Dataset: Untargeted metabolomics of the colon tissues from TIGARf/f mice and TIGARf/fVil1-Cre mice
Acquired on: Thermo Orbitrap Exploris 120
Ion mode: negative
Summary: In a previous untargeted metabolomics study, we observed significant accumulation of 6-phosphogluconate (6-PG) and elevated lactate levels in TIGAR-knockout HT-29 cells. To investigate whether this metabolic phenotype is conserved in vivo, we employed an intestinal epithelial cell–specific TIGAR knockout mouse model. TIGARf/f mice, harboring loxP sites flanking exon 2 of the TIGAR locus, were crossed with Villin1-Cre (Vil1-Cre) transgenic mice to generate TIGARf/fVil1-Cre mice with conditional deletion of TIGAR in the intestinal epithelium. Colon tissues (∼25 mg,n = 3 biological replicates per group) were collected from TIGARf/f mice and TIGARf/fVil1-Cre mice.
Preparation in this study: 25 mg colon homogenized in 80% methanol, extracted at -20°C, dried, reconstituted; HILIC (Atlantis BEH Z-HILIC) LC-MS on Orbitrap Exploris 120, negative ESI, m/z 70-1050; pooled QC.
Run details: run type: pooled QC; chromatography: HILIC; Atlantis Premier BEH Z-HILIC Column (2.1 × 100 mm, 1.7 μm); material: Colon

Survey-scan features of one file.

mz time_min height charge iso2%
511.9961 6.33 2.4e4 - -
687.0303 6.33 2.3e4 - -
884.1155 6.34 3.4e4 2 -
91.0302 6.34 2.7e4 - -
680.9564 6.34 2.5e4 - -
134.8947 6.34 2.7e5 - -
991.4905 6.34 7.8e4 - -
707.9203 6.34 4.1e4 - -
116.0353 6.34 2.9e4 - -
672.0422 6.35 2.8e4 - -
236.9923 6.35 2.5e4 - -
236.1054 6.35 3.2e4 - -
475.9587 6.35 2.9e4 - -
717.0049 6.35 2.4e4 - -
101.0608 6.36 1.5e5 - -
117.0207 6.36 2.8e4 - -
184.0102 6.36 2.3e4 - -
196.9026 6.36 4.0e4 - -
95.0251 6.36 3.4e4 - -
304.9790 6.36 2.9e4 - -
139.9846 6.36 2.6e4 - -
164.0214 6.36 2.4e4 - -
114.9207 6.36 2.3e4 - -
826.7439 6.36 2.7e4 - -
221.1547 6.36 2.3e4 - -
295.1299 6.36 2.3e4 - -
536.0851 6.37 3.0e5 - -
130.0874 6.37 1.7e5 - -
568.5591 6.37 8.6e4 - -
991.2901 6.37 6.9e4 - -
661.0515 6.37 5.7e4 - -
579.5498 6.37 5.7e4 - -
313.9310 6.37 3.1e4 - -
606.8967 6.37 2.4e4 - -
122.0248 6.37 2.3e4 - -
209.0455 6.38 4.3e4 - -
620.5509 6.38 3.8e4 - -
547.5758 6.38 3.0e4 - -
250.9760 6.38 2.5e4 - -
576.0442 6.38 5.8e4 - -
